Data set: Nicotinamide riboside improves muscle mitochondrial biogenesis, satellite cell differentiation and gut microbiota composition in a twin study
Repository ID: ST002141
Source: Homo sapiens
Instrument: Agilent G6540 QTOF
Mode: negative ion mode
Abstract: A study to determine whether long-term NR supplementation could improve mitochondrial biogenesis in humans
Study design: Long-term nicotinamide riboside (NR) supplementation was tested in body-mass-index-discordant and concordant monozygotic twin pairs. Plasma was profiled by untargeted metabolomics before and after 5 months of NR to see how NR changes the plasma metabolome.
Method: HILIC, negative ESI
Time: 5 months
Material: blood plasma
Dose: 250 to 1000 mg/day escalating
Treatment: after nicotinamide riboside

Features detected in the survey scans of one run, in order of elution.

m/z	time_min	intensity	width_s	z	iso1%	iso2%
785.010	12.32	8.8e2	6	-	-	-
500.995	12.33	1.2e3	5	-	-	-
386.995	12.33	1.1e3	11	-	-	-
711.003	12.33	1.1e3	24	-	-	-
649.005	12.33	1.1e3	7	-	-	-
450.990	12.33	1.1e3	4	-	-	-
366.991	12.33	1.0e3	10	-	-	-
943.006	12.33	8.0e2	22	-	-	-
896.994	12.33	7.8e2	4	-	-	-
757.012	12.34	9.8e2	7	-	-	-
272.998	12.35	1.0e3	11	-	-	-
246.997	12.35	9.9e2	7	-	-	-
378.992	12.35	9.7e2	4	-	-	-
796.993	12.36	1.2e3	6	-	-	-
708.989	12.36	1.0e3	6	-	-	-
512.991	12.36	9.6e2	4	-	-	-
672.999	12.37	1.0e3	5	-	-	-
330.989	12.37	9.8e2	6	-	-	-
402.991	12.37	9.1e2	4	-	-	-
717.006	12.37	8.8e2	9	-	-	-
825.009	12.37	8.6e2	7	-	-	-
877.012	12.37	8.0e2	4	-	-	-
340.997	12.38	1.2e3	8	-	-	-
422.995	12.38	1.1e3	6	-	-	-
328.990	12.38	1.0e3	3	-	-	-
250.990	12.38	9.1e2	4	-	-	-
787.012	12.38	9.1e2	6	-	-	-
460.990	12.39	1.2e3	7	-	-	-
604.994	12.40	1.1e3	9	-	-	-
668.996	12.41	9.8e2	10	-	-	-
525.001	12.41	9.7e2	6	-	-	-
634.996	12.41	9.2e2	8	-	-	-
286.989	12.41	8.8e2	5	-	-	-
561.004	12.42	8.4e2	5	-	-	-
724.993	12.42	8.0e2	4	-	-	-
526.992	12.43	1.1e3	4	-	-	-
712.999	12.43	1.0e3	14	-	-	-
449.001	12.44	9.0e2	7	-	-	-
868.996	12.45	8.1e2	5	-	-	-
